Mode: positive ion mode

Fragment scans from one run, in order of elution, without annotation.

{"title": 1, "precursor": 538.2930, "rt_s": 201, "MZ": [538.297,535.283,277.095,325.091,298.180,235.006,501.287,356.058,373.116,131.083,175.062,340.275,353.073,265.030,273.034,316.935,215.142,396.991,535.816,155.012,396.917,535.736,259.071,366.200,138.058,262.048,114.031,327.198,143.005,193.007,317.057,405.183,457.207,137.059,174.016,273.111], "height": [1.000,0.139,0.104,0.099,0.091,0.088,0.088,0.085,0.083,0.080,0.080,0.080,0.080,0.077,0.077,0.077,0.075,0.075,0.075,0.072,0.072,0.072,0.067,0.067,0.064,0.064,0.061,0.061,0.059,0.059,0.059,0.059,0.059,0.056,0.056,0.056]}

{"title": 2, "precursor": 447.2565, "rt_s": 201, "MZ": [447.253,430.220,311.102,332.265,332.946,391.110,140.082,392.484,442.835,147.037,381.250,312.245,431.236,291.080,259.075,176.073,204.019,307.112,205.122,320.174,253.155,257.036,301.137,194.130,299.140,117.090,293.090,411.012,240.053,375.027,277.092,374.055,401.159,204.954,224.137,445.204], "height": [1.000,0.129,0.122,0.112,0.112,0.109,0.102,0.102,0.102,0.096,0.096,0.092,0.092,0.089,0.086,0.083,0.083,0.083,0.079,0.079,0.076,0.076,0.076,0.073,0.069,0.066,0.066,0.066,0.063,0.063,0.059,0.059,0.059,0.056,0.056,0.056]}

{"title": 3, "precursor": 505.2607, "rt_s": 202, "MZ": [505.261,183.109,431.117,349.202,428.122,317.095,463.511,144.063,251.100,485.297,340.979,341.031,201.050,344.029,503.288,181.949,288.123,503.734,217.051,277.115,412.729,296.998,354.104,406.131,415.049,434.360,477.314,245.072,467.138,486.304,463.367,491.098,199.112,310.156,311.066,348.982], "height": [1.000,0.121,0.091,0.082,0.073,0.068,0.066,0.064,0.064,0.064,0.060,0.060,0.057,0.057,0.055,0.053,0.053,0.053,0.051,0.051,0.051,0.049,0.049,0.049,0.049,0.049,0.049,0.046,0.046,0.046,0.044,0.044,0.042,0.042,0.042,0.042]}

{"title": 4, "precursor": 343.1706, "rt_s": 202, "MZ": [343.174,321.127,211.078,293.093,220.059,326.167,249.078,208.979,341.208,178.080,337.104,158.936,183.099,216.024,288.068,325.203,238.174,256.980,258.074,137.047,163.070,228.161,325.162,341.162,200.177,215.117,222.151,314.016,341.268,181.055,238.075,251.062,305.125,100.990,291.195], "height": [1.000,0.125,0.113,0.113,0.110,0.104,0.101,0.088,0.085,0.082,0.079,0.076,0.076,0.073,0.073,0.073,0.070,0.070,0.070,0.067,0.067,0.067,0.067,0.067,0.061,0.061,0.061,0.061,0.061,0.052,0.052,0.052,0.052,0.049,0.049]}

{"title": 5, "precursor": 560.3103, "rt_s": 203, "MZ": [560.309,557.303,192.966,331.805,557.811,558.323,188.105,166.074,357.143,481.724,229.080,343.123,221.144,391.204,492.654,239.104,461.489,133.088,363.018,309.193,487.580,524.276,225.091,281.157,510.140,161.133,301.165,367.063,389.030,403.109,463.037,170.094,229.033,413.479,180.077,184.988], "height": [1.000,0.186,0.125,0.115,0.115,0.115,0.106,0.096,0.093,0.093,0.090,0.090,0.087,0.087,0.087,0.083,0.083,0.080,0.080,0.077,0.077,0.077,0.074,0.074,0.074,0.070,0.070,0.070,0.070,0.070,0.070,0.067,0.067,0.067,0.064,0.064]}

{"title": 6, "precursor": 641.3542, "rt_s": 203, "MZ": [641.362,602.033,280.045,639.351,638.851,195.060,427.067,434.256,241.987,242.929,167.001,639.313,250.179,559.011,234.129,259.148,285.149,355.006,395.018,383.244,455.989,514.961,638.309,123.043,150.895,166.978,257.061,535.145,251.073,184.078,303.089,327.160,366.682,385.213,438.252,536.206], "height": [1.000,0.607,0.481,0.468,0.456,0.443,0.405,0.405,0.392,0.380,0.367,0.367,0.354,0.354,0.342,0.342,0.342,0.342,0.342,0.329,0.329,0.329,0.329,0.316,0.316,0.304,0.304,0.304,0.291,0.279,0.279,0.279,0.279,0.279,0.279,0.279]}

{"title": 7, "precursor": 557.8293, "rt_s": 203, "MZ": [478.234,549.814,381.109,183.099,246.127,390.719,532.813,142.018,208.056,421.123,441.162,263.141,405.989,257.029,275.043,314.904,346.024,130.998,133.086,158.053,296.201,498.108,548.342,556.265,115.042,192.881,203.005,356.924,465.174,479.159,514.863,551.778,114.053,213.110,320.173,379.086], "height": [1.000,1.000,0.795,0.750,0.750,0.727,0.705,0.659,0.659,0.614,0.614,0.591,0.591,0.568,0.568,0.545,0.545,0.523,0.523,0.523,0.523,0.523,0.523,0.523,0.500,0.500,0.500,0.500,0.500,0.500,0.500,0.500,0.477,0.477,0.477,0.477]}

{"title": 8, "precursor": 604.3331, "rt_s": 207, "MZ": [604.336,593.826,89.060,221.067,560.949,354.838,571.788,102.068,419.010,541.585,298.168,514.703,179.119,250.094,279.093,354.969,369.158,117.088,135.093,601.291,219.022,547.937,274.956,319.216,271.087,414.189,416.805,509.541,545.181,245.038,249.115,323.087,379.105,507.207,185.117,321.127], "height": [1.000,0.229,0.201,0.178,0.166,0.121,0.115,0.102,0.099,0.099,0.096,0.096,0.092,0.092,0.092,0.092,0.092,0.089,0.089,0.086,0.083,0.083,0.080,0.080,0.076,0.073,0.073,0.073,0.073,0.070,0.070,0.067,0.067,0.067,0.064,0.064]}

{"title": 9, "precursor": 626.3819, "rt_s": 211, "MZ": [623.031,624.033,541.012,622.020,289.943,559.018,287.951,477.994,269.936,204.974,245.938,290.933,311.940,394.969], "height": [1.000,0.336,0.137,0.076,0.046,0.046,0.043,0.042,0.042,0.035,0.034,0.034,0.032,0.030]}

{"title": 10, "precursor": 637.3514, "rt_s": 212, "MZ": [444.061,635.321,634.401,383.058,602.014,403.128,462.264,571.844,609.148,216.953,380.127,487.150,562.011,497.358,216.994,533.147,374.011,408.998,634.267,199.126,309.943,526.850,171.064,184.076,503.313,635.261,323.183,350.863,435.377,149.010,293.033,337.201,563.978,619.081,621.334,425.159], "height": [1.000,0.891,0.746,0.691,0.655,0.582,0.582,0.564,0.546,0.528,0.528,0.528,0.528,0.509,0.491,0.473,0.454,0.454,0.454,0.436,0.436,0.436,0.418,0.418,0.418,0.418,0.400,0.400,0.400,0.382,0.382,0.382,0.382,0.382,0.382,0.364]}

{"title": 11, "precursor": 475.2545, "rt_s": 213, "MZ": [475.251,473.204,153.088,251.088,458.255,460.246,419.020,145.084,393.988,435.330,442.816,236.144,255.090,267.059,302.162,391.777,386.007,403.101,449.748,458.977,187.059,455.193,285.061,114.065,147.098,233.107,340.155,424.146,462.720,358.880,235.124,268.082,411.120,472.463,111.042,249.066], "height": [1.000,0.052,0.045,0.044,0.042,0.042,0.040,0.037,0.036,0.036,0.036,0.035,0.034,0.034,0.034,0.034,0.033,0.033,0.033,0.033,0.032,0.032,0.031,0.029,0.029,0.029,0.029,0.029,0.029,0.028,0.027,0.027,0.027,0.027,0.026,0.026]}

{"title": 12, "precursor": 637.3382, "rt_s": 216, "MZ": [637.343,528.597,449.252,466.067,219.146,573.153,602.026,602.084,212.953,168.987,449.233,325.054,525.147,634.000,168.099,335.215,370.104,170.109,531.035,133.026,387.157,119.084,206.966,244.910,329.040,407.186,417.976,124.935,153.019,249.103,277.028,323.018,407.057,522.155,158.965,251.068], "height": [1.000,0.100,0.084,0.084,0.079,0.079,0.079,0.079,0.076,0.072,0.069,0.067,0.067,0.067,0.064,0.064,0.064,0.062,0.062,0.060,0.060,0.057,0.057,0.057,0.057,0.057,0.057,0.055,0.055,0.055,0.055,0.055,0.055,0.055,0.053,0.053]}

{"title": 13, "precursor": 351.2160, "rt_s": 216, "MZ": [351.215,349.198,175.040,203.091,289.113,120.079,275.117,349.257,328.020,151.044,176.152,260.048,263.089,151.111,162.142,165.092,193.994,251.178,277.128,346.930,241.087,265.122,287.092,178.079,245.936], "height": [1.000,0.163,0.072,0.067,0.067,0.063,0.063,0.063,0.059,0.056,0.056,0.054,0.054,0.050,0.048,0.048,0.043,0.043,0.041,0.041,0.039,0.037,0.037,0.035,0.035]}

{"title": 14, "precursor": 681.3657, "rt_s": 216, "MZ": [681.364,231.127,679.266,253.007,555.141,635.420,466.228,534.174,323.118,648.244,677.448,379.432,448.347,255.960,556.089,663.862,237.081,443.170,521.212,588.795,311.995,348.119,227.993,311.945,313.123,353.109,372.195,568.891,600.643,637.371,665.099,196.150,449.192,498.386,662.507,672.840], "height": [1.000,0.083,0.073,0.069,0.069,0.069,0.065,0.065,0.059,0.059,0.059,0.057,0.057,0.055,0.055,0.055,0.053,0.053,0.053,0.053,0.051,0.051,0.048,0.048,0.048,0.048,0.048,0.048,0.048,0.048,0.048,0.046,0.046,0.046,0.046,0.046]}

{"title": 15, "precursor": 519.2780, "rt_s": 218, "MZ": [519.277,517.244,224.125,517.314,439.174,517.281,318.956,240.114,125.094,497.445,503.927,399.275,499.306,217.148,384.215,495.923,498.117,517.353,86.095,212.091,358.944,478.205,183.057,446.325,467.240,99.082,190.052,243.174,271.049,321.112,483.034,515.339,112.990,390.195,303.067,309.199], "height": [1.000,0.024,0.023,0.021,0.019,0.019,0.017,0.017,0.016,0.016,0.016,0.015,0.014,0.013,0.013,0.013,0.013,0.013,0.012,0.012,0.012,0.012,0.011,0.011,0.011,0.011,0.011,0.011,0.011,0.011,0.011,0.011,0.010,0.010,0.010,0.010]}

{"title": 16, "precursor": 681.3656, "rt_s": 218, "MZ": [681.370,580.104,299.722,420.162,622.058,229.943,479.200,167.990,427.129,451.270,643.369,647.240,617.962,540.961,568.235,554.169,565.262,244.867,314.091,262.874,276.873,513.608,583.003,678.334,263.086,284.951,339.133,363.038,496.986,511.170,259.055,268.969,417.263,632.243,645.044,308.187], "height": [1.000,0.080,0.078,0.072,0.070,0.068,0.065,0.059,0.059,0.059,0.059,0.059,0.057,0.055,0.055,0.053,0.053,0.051,0.051,0.049,0.049,0.049,0.049,0.049,0.046,0.046,0.046,0.044,0.044,0.044,0.042,0.042,0.042,0.042,0.042,0.040]}

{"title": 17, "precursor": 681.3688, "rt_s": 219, "MZ": [681.363,679.362,397.487,387.176,497.700,238.127,506.084,591.183,554.062,203.174,325.926,143.003,155.036,262.123,343.084,594.976,89.059,433.799,441.203,449.963,470.178,495.256,550.270,190.131,203.035,537.793,581.221,345.161,500.947,522.892,645.699,225.070,275.815,293.025,413.757,570.957], "height": [1.000,0.125,0.094,0.083,0.078,0.076,0.074,0.074,0.071,0.069,0.067,0.065,0.065,0.065,0.062,0.062,0.060,0.058,0.058,0.056,0.051,0.051,0.051,0.049,0.049,0.049,0.049,0.047,0.047,0.047,0.047,0.045,0.045,0.045,0.045,0.045]}

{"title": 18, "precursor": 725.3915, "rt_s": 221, "MZ": [725.393,287.944,723.857,334.085,356.912,415.155,465.048,723.037,205.048,325.126,598.538,670.261,722.393,188.969,474.687,723.821,285.103,406.104,515.177,125.084,356.653,387.124,349.132,431.111,532.100,640.999,681.909,277.093,301.970,334.115,522.231,645.015,667.601,682.036,276.144,464.097], "height": [1.000,0.062,0.054,0.051,0.051,0.051,0.051,0.051,0.049,0.049,0.049,0.049,0.049,0.047,0.047,0.047,0.045,0.045,0.045,0.043,0.043,0.043,0.041,0.041,0.041,0.041,0.041,0.039,0.039,0.039,0.039,0.039,0.039,0.039,0.037,0.037]}

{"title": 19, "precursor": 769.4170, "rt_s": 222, "MZ": [769.417,476.491,542.992,317.117,615.657,418.014,614.093,554.285,609.555,429.714,618.311,223.050,321.147,469.223,499.260,184.077,212.913,375.138,413.740,481.211,543.997,722.505,554.070,578.910,188.037,241.067,351.968,623.917,637.001,719.323,167.943,437.045,767.465,332.126,395.089,566.753], "height": [1.000,0.044,0.037,0.035,0.034,0.032,0.032,0.029,0.029,0.028,0.028,0.027,0.027,0.027,0.027,0.026,0.026,0.026,0.026,0.026,0.026,0.026,0.024,0.024,0.023,0.023,0.023,0.023,0.023,0.023,0.022,0.022,0.022,0.021,0.021,0.021]}

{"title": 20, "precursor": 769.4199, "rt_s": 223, "MZ": [769.423,730.456,622.032,518.002,581.326,87.044,353.991,468.093,552.655,602.004,479.063,767.854,542.147,611.120,360.018,255.019,396.961,477.990,526.078,579.089,463.078,246.985,479.165,552.362,763.679,537.169,540.147,596.087,607.649,608.175,767.350,225.003,464.189,510.244,559.030,208.967], "height": [1.000,0.068,0.064,0.060,0.055,0.054,0.051,0.051,0.051,0.049,0.048,0.048,0.046,0.046,0.044,0.043,0.043,0.043,0.041,0.041,0.040,0.038,0.038,0.037,0.037,0.035,0.035,0.035,0.035,0.035,0.035,0.034,0.034,0.034,0.034,0.032]}

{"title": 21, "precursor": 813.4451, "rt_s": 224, "MZ": [813.444,485.533,281.078,327.151,491.412,493.013,434.004,701.604,811.399,177.113,673.144,418.184,445.181,571.591,610.805,334.945,467.240,523.008,562.618,625.632,630.670,653.090,403.692,500.680,662.356,554.236,587.119,634.870,176.106,215.128,507.203,530.109,621.702,622.043,811.348,192.120], "height": [1.000,0.055,0.038,0.034,0.034,0.033,0.032,0.032,0.032,0.030,0.030,0.028,0.028,0.028,0.028,0.027,0.027,0.027,0.027,0.027,0.027,0.027,0.026,0.026,0.026,0.025,0.025,0.025,0.024,0.024,0.024,0.024,0.024,0.024,0.024,0.023]}

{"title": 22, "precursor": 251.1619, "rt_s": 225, "MZ": [251.163,224.172,182.993,233.052,119.085,244.067,151.080,247.077,245.051,186.992,209.113,239.163], "height": [1.000,0.141,0.098,0.098,0.075,0.072,0.066,0.066,0.062,0.056,0.056,0.052]}

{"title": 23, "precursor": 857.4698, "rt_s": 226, "MZ": [857.470,417.094,476.192,747.495,576.149,672.132,526.581,854.446,796.836,622.030,386.172,742.687,551.648,641.157,334.874,349.148,676.199,437.536,506.141,665.239,746.729,426.065,576.512,646.089,700.093,756.034,773.746,854.541,193.110,282.906,557.043,596.071,768.529,812.246,855.767,338.187], "height": [1.000,0.063,0.052,0.046,0.045,0.043,0.041,0.041,0.039,0.038,0.035,0.035,0.034,0.033,0.031,0.031,0.031,0.030,0.030,0.030,0.030,0.029,0.029,0.029,0.029,0.029,0.029,0.029,0.028,0.028,0.028,0.028,0.028,0.028,0.028,0.026]}

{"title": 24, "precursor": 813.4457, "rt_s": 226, "MZ": [813.451,622.040,286.994,125.985,193.051,177.049,545.926,475.446,793.144,196.028,548.655,635.490,715.477,202.933,646.690,203.131,793.417,151.098,480.870,667.945,738.118,794.537,167.066,306.167,541.068,638.292,762.388,149.012,375.010,421.114,599.224,666.867,683.000,695.986,811.389,316.055], "height": [1.000,0.076,0.054,0.050,0.050,0.049,0.047,0.045,0.045,0.044,0.044,0.042,0.042,0.040,0.040,0.039,0.039,0.037,0.037,0.037,0.037,0.037,0.035,0.035,0.035,0.035,0.035,0.034,0.034,0.034,0.034,0.034,0.034,0.034,0.034,0.032]}

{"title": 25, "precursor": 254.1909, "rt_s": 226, "MZ": [254.192,224.145,225.143,209.116,202.061,203.873,99.083,215.012,178.131,210.139,239.164,240.062,243.053,227.159], "height": [1.000,0.255,0.098,0.083,0.081,0.066,0.064,0.051,0.049,0.047,0.045,0.040,0.038,0.034]}

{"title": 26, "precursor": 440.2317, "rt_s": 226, "MZ": [440.232,192.111,215.130,315.121,249.053,242.147,415.178,180.082,233.063,207.066,353.180,179.034,240.032,248.916,196.086,438.221,153.090,163.113,370.440,150.063,154.124,220.071,417.504,183.023,186.130,329.079,103.054,211.863,305.064,315.196,362.183,173.085,212.984,251.125,347.210,152.060], "height": [1.000,0.157,0.153,0.137,0.133,0.123,0.120,0.113,0.107,0.103,0.103,0.100,0.100,0.100,0.097,0.097,0.093,0.090,0.090,0.083,0.083,0.083,0.083,0.080,0.080,0.080,0.077,0.077,0.077,0.077,0.077,0.073,0.073,0.073,0.073,0.070]}

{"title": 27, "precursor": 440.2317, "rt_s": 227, "MZ": [440.231,438.225,125.095,290.088,189.100,201.981,121.076,227.073,437.714,118.081,149.010,352.675,355.841,243.117,109.029,133.087,174.075,222.152,171.096,421.095,302.968,307.105,374.019,394.227,209.117,217.085,251.074,266.135,331.170,168.105,216.097,354.986,311.126,84.959,144.074,229.139], "height": [1.000,0.142,0.107,0.098,0.092,0.092,0.090,0.087,0.087,0.084,0.084,0.081,0.081,0.078,0.075,0.075,0.075,0.075,0.072,0.072,0.069,0.069,0.069,0.069,0.066,0.066,0.066,0.066,0.066,0.064,0.064,0.064,0.061,0.058,0.058,0.058]}

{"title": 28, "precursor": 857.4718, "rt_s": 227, "MZ": [857.472,503.429,854.512,732.685,282.104,831.168,849.989,453.098,153.059,616.002,235.086,630.213,665.531,681.129,703.092,768.992,853.536,433.251,281.005,701.575,597.657,792.398,322.039,417.217,471.936,510.733,599.195,615.346,810.482,847.570,156.064,237.123,303.029,503.942,521.173,693.137], "height": [1.000,0.047,0.041,0.038,0.037,0.037,0.036,0.035,0.034,0.032,0.030,0.030,0.030,0.030,0.030,0.030,0.030,0.029,0.028,0.027,0.026,0.026,0.025,0.025,0.025,0.025,0.025,0.025,0.025,0.025,0.023,0.023,0.023,0.023,0.023,0.023]}

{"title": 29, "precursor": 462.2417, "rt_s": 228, "MZ": [462.241,175.014,460.233,354.693,215.133,89.056,167.070,460.265,95.084,269.141,459.241,133.061,313.758,383.215,459.764,286.135,448.191,131.058,135.042,208.885,341.171,286.099,139.005,142.093,235.138,330.167,368.902,224.140,330.936,372.808,423.242,167.022,329.181,415.200], "height": [1.000,0.097,0.097,0.095,0.088,0.085,0.078,0.078,0.076,0.071,0.071,0.069,0.069,0.069,0.069,0.066,0.066,0.059,0.059,0.059,0.059,0.057,0.052,0.052,0.052,0.052,0.052,0.050,0.050,0.050,0.050,0.047,0.047,0.047]}

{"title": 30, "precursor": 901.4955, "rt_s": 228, "MZ": [901.504,319.163,513.592,585.959,770.987,452.102,591.450,843.175,367.056,529.015,626.373,573.636,601.109,644.007,561.657,851.698,382.068,603.621,759.326,776.028,318.017,490.882,661.764,714.402,870.880,343.141,557.019,805.441,897.408,320.186,349.161,521.065,546.285,605.447,630.963,647.108], "height": [1.000,0.081,0.074,0.074,0.074,0.072,0.072,0.070,0.068,0.068,0.068,0.062,0.062,0.062,0.060,0.060,0.057,0.057,0.057,0.055,0.053,0.053,0.053,0.053,0.053,0.051,0.051,0.051,0.049,0.047,0.047,0.047,0.047,0.047,0.047,0.047]}

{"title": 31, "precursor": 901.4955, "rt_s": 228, "MZ": [901.498,622.017,838.111,788.140,814.266,587.993,126.100,146.996,320.120,445.653,566.426,676.279,483.541,669.965,831.207,541.480,638.262,741.242,369.056,450.004,472.102,634.690,814.662,309.067,487.509,612.036,739.988,253.084,389.054,489.248,666.466,386.061,483.084,554.244,674.066,815.078], "height": [1.000,0.063,0.061,0.059,0.056,0.054,0.052,0.052,0.052,0.050,0.050,0.050,0.047,0.045,0.045,0.043,0.041,0.041,0.040,0.040,0.040,0.040,0.040,0.038,0.038,0.038,0.038,0.036,0.036,0.036,0.036,0.034,0.034,0.034,0.034,0.034]}

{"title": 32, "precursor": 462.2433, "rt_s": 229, "MZ": [462.244,459.232,89.060,189.120,460.734,460.262,215.124,443.242,101.016,218.140,333.155,216.134,220.977,427.228,134.093,184.108,202.089,354.191,426.193,447.236,299.118,160.049,177.122,184.922,124.082,450.535,317.185,363.185,404.049,434.752,182.983,255.087,387.209,391.229,243.937,307.099], "height": [1.000,0.158,0.109,0.082,0.079,0.077,0.071,0.068,0.064,0.063,0.063,0.061,0.060,0.058,0.056,0.056,0.056,0.055,0.055,0.055,0.053,0.052,0.052,0.050,0.048,0.048,0.047,0.047,0.047,0.047,0.045,0.045,0.045,0.045,0.043,0.043]}

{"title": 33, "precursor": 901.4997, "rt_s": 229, "MZ": [901.501,465.965,503.723,175.044,368.147,830.044,183.102,137.062,206.936,399.238,397.060,542.958,576.546,678.999,437.016,813.884,899.070,187.121,255.124,509.314,301.156,530.992,788.179,890.535,456.200,607.839,644.019,785.897,869.151,739.211,782.144,898.534,177.097,266.092,363.119,477.987], "height": [1.000,0.044,0.044,0.040,0.038,0.038,0.037,0.035,0.035,0.035,0.034,0.031,0.031,0.031,0.029,0.029,0.029,0.028,0.028,0.028,0.027,0.027,0.027,0.027,0.026,0.026,0.026,0.026,0.026,0.024,0.024,0.024,0.023,0.023,0.023,0.023]}

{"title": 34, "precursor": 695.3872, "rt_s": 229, "MZ": [695.381,465.151,200.987,499.067,622.038,523.663,349.062,339.159,612.721,304.083,555.287,298.202,395.111,438.957,277.160,323.089,442.835,661.293,171.000,187.148,209.013,278.139,377.198,458.140,551.808,149.128,320.850,347.977,471.121,652.058,298.844,352.409,433.156,539.999,646.860,308.984], "height": [1.000,0.093,0.091,0.088,0.088,0.078,0.076,0.071,0.071,0.069,0.069,0.064,0.064,0.064,0.061,0.061,0.061,0.061,0.059,0.059,0.056,0.056,0.056,0.056,0.056,0.054,0.054,0.054,0.054,0.051,0.049,0.049,0.049,0.049,0.049,0.047]}

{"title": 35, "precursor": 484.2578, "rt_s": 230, "MZ": [484.256,481.253,215.130,464.258,481.745,169.047,133.067,175.088,264.153,410.136,462.544,257.128,133.085,132.954,234.096,338.855,89.059,90.060,224.984,229.142,197.119,384.938,464.777,337.195,465.208,143.113,482.283,159.060,294.148,442.238,482.230,422.264,437.853], "height": [1.000,0.138,0.082,0.079,0.065,0.042,0.041,0.036,0.032,0.032,0.032,0.031,0.030,0.029,0.029,0.029,0.028,0.028,0.028,0.028,0.027,0.027,0.027,0.026,0.026,0.025,0.025,0.023,0.023,0.023,0.023,0.022,0.022]}

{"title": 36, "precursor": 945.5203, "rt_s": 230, "MZ": [945.529,458.976,686.475,896.422,592.345,850.204,215.138,471.707,840.597,888.199,171.068,711.031,757.424,854.680,234.071,252.167,255.067,341.082,391.102,405.170,493.899,589.495,592.902,641.581,207.069,589.053,612.194,773.330,815.963,408.038,527.255,543.177,566.285,625.132,723.383,766.534], "height": [1.000,0.071,0.066,0.066,0.062,0.062,0.057,0.057,0.057,0.057,0.055,0.055,0.055,0.053,0.050,0.050,0.050,0.050,0.050,0.050,0.050,0.050,0.050,0.050,0.048,0.048,0.048,0.048,0.048,0.046,0.046,0.046,0.046,0.046,0.046,0.046]}

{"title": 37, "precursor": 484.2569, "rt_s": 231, "MZ": [484.257,481.245,89.059,481.746,313.127,189.112,365.186,215.128,133.088,168.112,177.112,377.010,454.302,466.183,229.148,464.753,85.059,188.113,481.290,257.153,290.029,464.257,442.232,476.513,97.100,298.162,365.091,372.694,193.039,208.123,290.087,295.163,396.201,411.168,482.308,163.030], "height": [1.000,0.247,0.087,0.070,0.052,0.050,0.050,0.047,0.045,0.045,0.043,0.042,0.041,0.041,0.039,0.039,0.037,0.037,0.037,0.036,0.036,0.035,0.034,0.034,0.032,0.032,0.032,0.032,0.030,0.030,0.030,0.030,0.030,0.030,0.030,0.029]}

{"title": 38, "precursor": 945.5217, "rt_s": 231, "MZ": [945.530,517.196,481.234,483.871,651.158,402.156,136.918,519.169,553.210,886.996,200.145,281.088,458.434,659.737,457.249,735.519,751.429,491.299,551.150,837.725,941.597,286.107,396.184,710.202,515.986,620.228,722.743,758.421,306.065,557.137,775.231,303.174,354.190,454.184,467.109,490.919], "height": [1.000,0.121,0.093,0.093,0.090,0.087,0.081,0.081,0.079,0.079,0.076,0.076,0.076,0.076,0.073,0.070,0.070,0.067,0.067,0.067,0.067,0.065,0.065,0.065,0.062,0.062,0.062,0.062,0.059,0.059,0.059,0.056,0.056,0.056,0.056,0.056]}

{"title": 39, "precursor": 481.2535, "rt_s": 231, "MZ": [215.131,277.102,479.293,83.089,197.113,455.257,183.079,80.051,89.056,133.081,479.227,166.091,361.157,398.217,464.279,465.211,216.135,191.106,280.144,465.753,420.393,443.131,146.020,123.115,125.103,185.137,219.013,133.102,177.108,265.048,267.161,305.101,443.283,447.255,101.055,203.072], "height": [1.000,0.309,0.276,0.250,0.230,0.230,0.224,0.211,0.211,0.211,0.204,0.197,0.197,0.197,0.197,0.197,0.191,0.171,0.171,0.171,0.164,0.158,0.151,0.145,0.145,0.145,0.145,0.138,0.138,0.138,0.138,0.138,0.138,0.138,0.132,0.132]}

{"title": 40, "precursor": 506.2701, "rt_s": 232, "MZ": [506.271,503.269,503.768,504.274,494.257,215.130,177.113,495.262,446.982,279.154,204.117,387.746,393.121,397.041,486.271,131.063,189.118,499.239,500.594,107.083,311.971,135.069,233.052,396.189,257.067,419.826,420.740,449.095,97.100,155.075,193.124,376.705,421.142,442.241,449.244,489.259], "height": [1.000,0.170,0.091,0.089,0.069,0.066,0.042,0.039,0.038,0.036,0.035,0.035,0.035,0.034,0.034,0.032,0.032,0.032,0.032,0.030,0.029,0.028,0.028,0.028,0.027,0.027,0.027,0.027,0.026,0.026,0.026,0.026,0.026,0.026,0.026,0.026]}
